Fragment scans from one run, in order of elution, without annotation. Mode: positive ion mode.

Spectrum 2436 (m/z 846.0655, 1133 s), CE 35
827.269 = 100%
808.417 = 94%
800.332 = 88%
707.449 = 54%
243.296 = 23%

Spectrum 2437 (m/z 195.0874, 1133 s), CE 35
137.978 = 100%
177.064 = 7%
153.948 = 6%
166.968 = 4%
89.004 = 3%

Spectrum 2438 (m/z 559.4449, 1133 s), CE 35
541.046 = 100%
523.599 = 95%
529.544 = 67%
439.783 = 53%
544.811 = 47%
541.795 = 42%
493.390 = 40%
484.530 = 35%
469.113 = 32%
464.892 = 20%

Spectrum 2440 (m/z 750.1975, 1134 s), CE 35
713.714 = 100%
475.903 = 100%
702.657 = 75%
732.781 = 22%

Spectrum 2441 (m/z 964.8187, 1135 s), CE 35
926.607 = 100%
267.402 = 65%
626.946 = 47%
549.310 = 25%

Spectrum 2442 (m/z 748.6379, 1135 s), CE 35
722.420 = 100%
702.556 = 53%
727.059 = 46%
697.851 = 23%
661.035 = 23%
545.884 = 13%

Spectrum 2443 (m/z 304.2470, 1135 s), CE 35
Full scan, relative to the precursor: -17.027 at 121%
262.929 = 100%
257.740 = 51%
199.001 = 39%
280.802 = 34%
192.096 = 30%
227.743 = 25%
287.298 = 24%
263.892 = 8%
171.036 = 8%
259.009 = 4%

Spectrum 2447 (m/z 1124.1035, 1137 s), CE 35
992.109 = 100%
991.294 = 53%
854.291 = 33%

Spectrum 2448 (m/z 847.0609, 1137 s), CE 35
825.481 = 100%
828.662 = 40%
827.709 = 35%
789.570 = 22%
342.168 = 16%
338.383 = 14%
803.566 = 13%

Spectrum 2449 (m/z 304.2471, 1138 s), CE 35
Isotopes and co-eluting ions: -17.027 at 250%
286.977 = 100%
262.911 = 58%
286.165 = 38%
283.343 = 31%
258.889 = 21%
280.713 = 11%
263.908 = 9%
260.828 = 6%
247.892 = 5%
132.050 = 4%

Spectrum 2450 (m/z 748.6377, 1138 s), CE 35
729.709 = 100%
603.474 = 62%
712.446 = 58%
699.270 = 50%

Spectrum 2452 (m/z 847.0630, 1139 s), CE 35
825.991 = 100%
829.744 = 75%
810.320 = 73%
385.024 = 32%
452.338 = 30%

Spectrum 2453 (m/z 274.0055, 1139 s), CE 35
233.102 = 100%
121.034 = 31%
189.163 = 29%
135.139 = 24%
163.082 = 22%
238.134 = 20%
109.068 = 20%
161.168 = 14%
256.137 = 8%

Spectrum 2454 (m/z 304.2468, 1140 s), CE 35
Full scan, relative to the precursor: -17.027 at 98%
262.838 = 100%
286.927 = 99%
285.973 = 24%
283.724 = 19%
259.196 = 18%
282.017 = 16%
280.885 = 15%
263.797 = 12%
292.311 = 7%
276.798 = 6%
261.190 = 3%

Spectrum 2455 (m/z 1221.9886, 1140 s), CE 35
1090.156 = 100%
878.241 = 24%
990.126 = 16%
978.107 = 14%
889.985 = 14%
865.872 = 7%
778.232 = 7%
1091.024 = 7%
879.376 = 6%
891.198 = 6%
766.126 = 6%
654.576 = 6%
442.213 = 5%
958.389 = 5%

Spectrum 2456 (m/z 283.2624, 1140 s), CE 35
265.164 = 100%
247.176 = 43%
241.196 = 26%
242.043 = 12%
213.144 = 12%
255.208 = 12%
95.033 = 9%
195.051 = 7%
266.019 = 7%
122.991 = 6%
180.930 = 6%
185.087 = 5%
266.825 = 5%
199.133 = 4%

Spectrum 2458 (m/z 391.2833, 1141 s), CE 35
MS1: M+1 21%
280.069 = 100%
167.031 = 86%
347.176 = 80%
150.086 = 55%
168.033 = 54%
278.943 = 54%
148.893 = 30%
374.141 = 30%
179.149 = 27%
342.291 = 24%
309.336 = 22%
365.053 = 22%
231.177 = 17%
240.787 = 14%

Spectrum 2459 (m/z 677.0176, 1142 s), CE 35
668.302 = 100%
588.686 = 26%
265.141 = 20%
640.614 = 17%
631.005 = 7%

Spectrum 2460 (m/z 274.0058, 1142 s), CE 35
218.218 = 100%
256.017 = 52%
232.935 = 34%
213.220 = 31%
256.755 = 28%
245.749 = 26%
255.142 = 26%
191.103 = 20%
232.122 = 17%
163.158 = 16%
231.045 = 14%
251.107 = 12%
149.040 = 11%
156.854 = 10%

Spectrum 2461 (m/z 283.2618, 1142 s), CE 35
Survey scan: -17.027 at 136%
265.205 = 100%
240.898 = 25%
213.112 = 19%
176.995 = 13%
255.216 = 8%
137.012 = 7%
151.112 = 6%
135.083 = 5%
190.025 = 4%
107.099 = 4%
199.175 = 3%
166.790 = 3%

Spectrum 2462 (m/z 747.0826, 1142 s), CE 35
740.846 = 100%
702.601 = 14%
634.021 = 8%
730.303 = 8%
650.724 = 6%
358.866 = 5%
705.946 = 4%

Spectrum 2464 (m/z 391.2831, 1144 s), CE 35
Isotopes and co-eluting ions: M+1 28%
148.987 = 100%
280.010 = 86%
166.903 = 41%
346.002 = 12%
383.071 = 9%
294.091 = 9%
167.804 = 9%
174.881 = 8%
150.038 = 7%
278.935 = 7%
367.147 = 6%
373.930 = 6%
262.230 = 5%
351.710 = 3%

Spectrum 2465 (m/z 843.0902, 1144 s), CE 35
828.667 = 100%
807.071 = 85%
747.782 = 59%

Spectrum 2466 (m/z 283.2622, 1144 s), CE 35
265.149 = 100%
241.138 = 41%
247.189 = 32%
242.053 = 19%
238.906 = 13%
254.993 = 12%
267.010 = 11%
124.994 = 6%
162.941 = 5%
133.046 = 4%
122.962 = 4%
237.217 = 4%

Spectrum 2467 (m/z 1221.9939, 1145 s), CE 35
1090.041 = 100%
990.152 = 58%
1091.048 = 33%
978.115 = 25%
890.057 = 16%
654.318 = 15%
778.035 = 13%
879.004 = 11%
666.931 = 11%
878.094 = 11%
991.186 = 9%
645.920 = 7%
746.129 = 6%
638.119 = 5%

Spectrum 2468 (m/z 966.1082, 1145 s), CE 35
924.589 = 100%
715.259 = 32%

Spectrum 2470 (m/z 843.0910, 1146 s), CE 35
783.542 = 100%
714.746 = 44%

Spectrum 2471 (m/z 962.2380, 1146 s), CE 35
908.570 = 100%
653.284 = 34%
669.751 = 30%

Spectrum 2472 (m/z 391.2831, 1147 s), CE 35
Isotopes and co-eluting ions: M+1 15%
279.954 = 100%
149.001 = 61%
279.048 = 40%
149.985 = 23%
356.144 = 22%
260.843 = 18%
167.027 = 13%
374.163 = 11%
168.005 = 11%
221.116 = 7%
351.048 = 7%
347.239 = 7%
254.165 = 6%
373.119 = 5%

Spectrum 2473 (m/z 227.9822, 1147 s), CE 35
186.889 = 100%
210.188 = 5%

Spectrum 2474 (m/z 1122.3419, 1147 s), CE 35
990.105 = 100%
878.156 = 79%
890.195 = 61%
990.909 = 31%
778.099 = 17%
790.107 = 15%
765.923 = 13%
665.971 = 12%
791.114 = 9%
550.774 = 9%
970.147 = 9%
857.885 = 7%
667.154 = 7%
553.929 = 6%

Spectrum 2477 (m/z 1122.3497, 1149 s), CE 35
990.121 = 100%
878.240 = 61%
873.111 = 51%
890.326 = 38%
891.235 = 26%
746.203 = 24%
990.912 = 18%
858.363 = 16%
765.925 = 14%
778.117 = 12%
541.507 = 8%
898.111 = 4%

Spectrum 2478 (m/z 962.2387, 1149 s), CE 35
944.566 = 100%
444.812 = 55%
818.021 = 47%
853.655 = 12%

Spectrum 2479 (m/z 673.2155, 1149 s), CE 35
626.624 = 100%
609.068 = 53%
655.253 = 47%
643.032 = 28%

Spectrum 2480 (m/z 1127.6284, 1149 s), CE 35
407.781 = 100%

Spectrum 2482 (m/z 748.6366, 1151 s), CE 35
441.961 = 100%
579.956 = 30%
695.581 = 28%
614.987 = 23%
617.497 = 12%

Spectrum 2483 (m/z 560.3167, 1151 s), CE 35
560.310 = 100%
282.006 = 35%
391.427 = 23%
514.342 = 23%
441.118 = 21%
249.856 = 18%
469.551 = 15%
518.687 = 13%

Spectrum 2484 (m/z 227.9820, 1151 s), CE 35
186.918 = 100%
210.026 = 4%

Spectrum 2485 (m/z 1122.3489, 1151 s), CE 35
990.054 = 100%
991.059 = 49%
878.181 = 42%
890.061 = 33%
778.221 = 29%
858.177 = 17%
879.148 = 12%
970.520 = 8%
666.052 = 8%
758.286 = 8%
646.334 = 5%
678.083 = 5%
778.840 = 4%
1105.265 = 4%

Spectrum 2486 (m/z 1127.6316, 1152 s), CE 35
675.021 = 100%
1109.374 = 39%
556.545 = 20%

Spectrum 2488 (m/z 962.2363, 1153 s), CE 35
908.055 = 100%
576.206 = 42%
944.566 = 38%
613.280 = 15%

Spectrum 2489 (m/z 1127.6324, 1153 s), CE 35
860.514 = 100%
306.953 = 74%
966.698 = 42%

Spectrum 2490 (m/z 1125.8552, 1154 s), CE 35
1111.381 = 100%

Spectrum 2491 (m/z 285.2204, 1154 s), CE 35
225.111 = 100%
267.226 = 74%
197.194 = 61%
243.152 = 42%
243.979 = 33%
257.155 = 25%
123.120 = 24%
155.039 = 19%
238.826 = 13%
187.225 = 11%
241.108 = 11%
169.102 = 9%
215.111 = 7%
268.096 = 7%

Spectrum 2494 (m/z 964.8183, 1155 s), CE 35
821.451 = 100%

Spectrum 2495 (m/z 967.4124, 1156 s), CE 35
946.706 = 100%
948.456 = 98%
913.178 = 42%
949.510 = 25%
831.744 = 25%
950.679 = 13%
710.613 = 12%
881.433 = 6%

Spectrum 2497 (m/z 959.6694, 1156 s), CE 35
939.223 = 100%
937.494 = 50%
330.131 = 40%

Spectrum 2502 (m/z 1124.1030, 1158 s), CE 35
891.065 = 100%
992.278 = 13%

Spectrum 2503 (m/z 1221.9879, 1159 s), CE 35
1089.983 = 100%
990.082 = 72%
878.033 = 24%
991.168 = 20%
1090.940 = 15%
777.881 = 14%
646.025 = 10%
866.398 = 10%
889.989 = 9%
978.018 = 9%
668.862 = 9%
879.090 = 8%
779.865 = 6%
745.407 = 5%

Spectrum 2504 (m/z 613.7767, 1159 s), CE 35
578.113 = 100%
587.957 = 50%

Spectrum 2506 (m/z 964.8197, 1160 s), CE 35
942.741 = 100%
947.607 = 95%
946.890 = 32%
697.775 = 18%

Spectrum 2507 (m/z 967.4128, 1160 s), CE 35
949.896 = 100%
891.629 = 60%
426.976 = 44%

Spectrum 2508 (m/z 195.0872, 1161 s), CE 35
138.021 = 100%
176.905 = 10%
132.870 = 7%
167.156 = 5%
151.036 = 4%
174.041 = 4%
163.134 = 4%
88.968 = 3%
153.841 = 3%

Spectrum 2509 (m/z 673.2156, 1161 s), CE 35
655.997 = 100%
632.751 = 42%
258.018 = 19%
365.489 = 17%

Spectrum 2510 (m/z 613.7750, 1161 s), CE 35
572.125 = 100%
604.021 = 81%
287.260 = 57%
472.212 = 40%
569.131 = 38%
525.009 = 38%
555.972 = 36%
577.471 = 30%
601.472 = 23%
356.937 = 16%

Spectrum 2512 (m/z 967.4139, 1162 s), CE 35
550.939 = 100%
457.974 = 18%

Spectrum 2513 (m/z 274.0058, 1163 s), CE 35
255.119 = 100%
145.178 = 73%
256.104 = 62%
199.176 = 57%
158.999 = 50%
232.968 = 35%
176.180 = 23%
157.990 = 21%
231.959 = 19%
215.030 = 19%
217.203 = 17%
204.257 = 15%
163.154 = 12%
218.223 = 11%

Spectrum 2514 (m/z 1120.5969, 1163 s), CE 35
878.070 = 100%
990.195 = 78%
746.132 = 48%
299.083 = 46%
890.131 = 12%

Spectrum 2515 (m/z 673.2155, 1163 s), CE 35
631.838 = 100%
636.973 = 88%
656.184 = 79%
629.959 = 45%
565.214 = 32%

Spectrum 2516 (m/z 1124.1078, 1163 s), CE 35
1029.541 = 100%
991.073 = 52%
992.173 = 47%

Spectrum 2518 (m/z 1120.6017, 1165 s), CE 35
989.970 = 100%
1117.204 = 95%
890.227 = 53%
790.309 = 40%
369.315 = 32%
778.125 = 32%

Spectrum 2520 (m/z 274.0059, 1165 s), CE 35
256.055 = 100%
189.152 = 55%
255.213 = 42%
232.174 = 37%
232.945 = 27%
231.241 = 25%
179.225 = 24%
203.167 = 19%
175.072 = 17%
141.109 = 15%
148.972 = 14%
252.974 = 12%
253.890 = 11%
98.981 = 9%

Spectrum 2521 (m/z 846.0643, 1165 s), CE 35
845.683 = 100%

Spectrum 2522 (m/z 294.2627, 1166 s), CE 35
249.121 = 100%
252.120 = 7%
94.965 = 6%
253.956 = 5%
137.994 = 3%

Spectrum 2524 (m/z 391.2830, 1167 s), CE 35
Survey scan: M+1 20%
279.046 = 100%
280.001 = 99%
150.003 = 40%
378.105 = 27%
131.101 = 23%
377.143 = 23%
168.108 = 20%
260.794 = 20%
373.859 = 14%
149.108 = 14%
351.060 = 12%
287.744 = 11%
329.367 = 9%

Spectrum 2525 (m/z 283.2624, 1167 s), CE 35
265.166 = 100%
241.167 = 34%
247.291 = 29%
120.914 = 10%
149.014 = 10%
269.215 = 9%
242.038 = 8%
255.002 = 6%
237.206 = 5%
225.043 = 5%
199.093 = 4%
238.101 = 4%
150.940 = 3%
268.193 = 3%

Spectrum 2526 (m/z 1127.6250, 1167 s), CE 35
719.835 = 100%
1098.775 = 56%
818.869 = 49%
757.784 = 23%

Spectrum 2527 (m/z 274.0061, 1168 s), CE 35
163.029 = 100%
256.140 = 94%
189.057 = 91%
255.247 = 83%
149.176 = 44%
178.008 = 40%
256.837 = 35%
227.909 = 30%
185.121 = 30%
217.187 = 24%
148.119 = 18%
201.228 = 17%
227.125 = 17%
164.925 = 15%

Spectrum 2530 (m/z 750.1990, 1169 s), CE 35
690.283 = 100%
711.784 = 69%
621.471 = 35%
489.732 = 31%
644.259 = 23%
731.667 = 13%

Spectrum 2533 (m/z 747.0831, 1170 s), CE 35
728.487 = 100%
581.233 = 34%
685.268 = 12%

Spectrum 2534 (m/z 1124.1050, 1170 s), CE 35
991.989 = 100%
716.761 = 74%
468.450 = 60%
698.811 = 37%
1047.906 = 35%
599.741 = 33%

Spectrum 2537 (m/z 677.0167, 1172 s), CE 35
617.298 = 100%
632.573 = 59%
659.029 = 28%
576.752 = 20%

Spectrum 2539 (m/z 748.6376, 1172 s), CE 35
738.973 = 100%
745.515 = 52%
658.058 = 52%

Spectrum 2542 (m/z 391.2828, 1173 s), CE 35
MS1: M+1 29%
148.987 = 100%
280.057 = 84%
374.298 = 75%
278.779 = 58%
168.027 = 33%
195.043 = 24%
149.980 = 22%
347.070 = 18%
143.050 = 17%
377.087 = 17%
167.069 = 9%
260.132 = 6%

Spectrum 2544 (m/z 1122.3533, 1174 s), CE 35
990.024 = 100%
991.060 = 46%
790.067 = 18%
778.070 = 17%
878.079 = 16%
890.225 = 9%
666.453 = 8%
646.930 = 4%
970.965 = 4%
678.853 = 4%
759.264 = 3%
900.390 = 3%

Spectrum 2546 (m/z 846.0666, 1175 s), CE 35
495.193 = 100%
599.077 = 28%
394.151 = 26%
321.991 = 19%
777.037 = 18%

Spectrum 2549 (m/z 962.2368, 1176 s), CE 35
950.905 = 100%
927.182 = 74%
913.234 = 40%
649.055 = 15%

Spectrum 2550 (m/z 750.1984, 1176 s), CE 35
731.854 = 100%
713.951 = 83%

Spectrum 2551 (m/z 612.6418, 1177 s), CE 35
594.419 = 100%
570.884 = 50%
607.247 = 47%
605.142 = 35%
524.584 = 34%
597.781 = 28%
586.573 = 23%
567.144 = 19%
605.916 = 18%
593.747 = 15%
592.620 = 9%

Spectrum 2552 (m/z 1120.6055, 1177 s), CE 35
890.219 = 100%
1049.554 = 91%
776.404 = 82%
970.247 = 42%
322.144 = 30%
875.993 = 28%
497.597 = 24%
630.356 = 22%
751.984 = 14%

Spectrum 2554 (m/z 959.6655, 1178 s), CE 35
281.814 = 100%
913.386 = 54%
950.245 = 28%

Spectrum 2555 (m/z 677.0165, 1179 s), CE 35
579.498 = 100%
640.976 = 84%
546.829 = 77%
633.198 = 72%
488.260 = 64%
391.685 = 29%
623.720 = 17%
352.130 = 14%

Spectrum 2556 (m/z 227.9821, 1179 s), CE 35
186.928 = 100%
135.066 = 5%
209.256 = 5%
156.981 = 3%

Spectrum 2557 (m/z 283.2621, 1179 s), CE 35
241.187 = 100%
265.195 = 34%
164.975 = 14%
157.083 = 12%
169.003 = 11%
150.913 = 11%
242.060 = 10%
213.132 = 9%
215.055 = 8%

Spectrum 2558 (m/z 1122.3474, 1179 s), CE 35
990.057 = 100%
890.231 = 56%
878.295 = 25%
678.049 = 15%
891.117 = 10%
666.211 = 10%
991.034 = 10%
1090.043 = 6%

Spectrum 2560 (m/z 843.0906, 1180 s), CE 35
654.574 = 100%
824.616 = 91%
782.947 = 45%
406.889 = 20%

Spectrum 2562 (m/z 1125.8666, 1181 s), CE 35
782.293 = 100%
893.607 = 60%
1033.852 = 51%

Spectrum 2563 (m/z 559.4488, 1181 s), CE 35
549.684 = 100%
540.943 = 73%
504.824 = 70%
512.775 = 44%
533.226 = 40%
523.238 = 15%

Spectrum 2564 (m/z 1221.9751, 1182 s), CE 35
1090.086 = 100%
990.013 = 48%
878.177 = 20%
889.911 = 12%
1091.179 = 10%
990.919 = 10%
978.225 = 9%
978.887 = 8%
652.275 = 7%
767.077 = 6%
778.116 = 4%
779.268 = 3%

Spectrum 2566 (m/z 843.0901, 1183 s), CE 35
806.608 = 100%
827.348 = 57%
796.555 = 25%
698.405 = 23%
726.939 = 21%
783.173 = 19%

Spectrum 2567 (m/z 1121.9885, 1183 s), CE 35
990.079 = 100%
1121.994 = 47%
878.158 = 29%
991.103 = 25%
890.194 = 23%
767.109 = 15%
858.170 = 13%
869.957 = 11%
778.174 = 11%
969.951 = 7%
779.175 = 7%
553.989 = 6%
1101.465 = 6%
909.286 = 6%

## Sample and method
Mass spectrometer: LTQ-FT (Thermo Fisher Scientific)
Sample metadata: blank injection
Title: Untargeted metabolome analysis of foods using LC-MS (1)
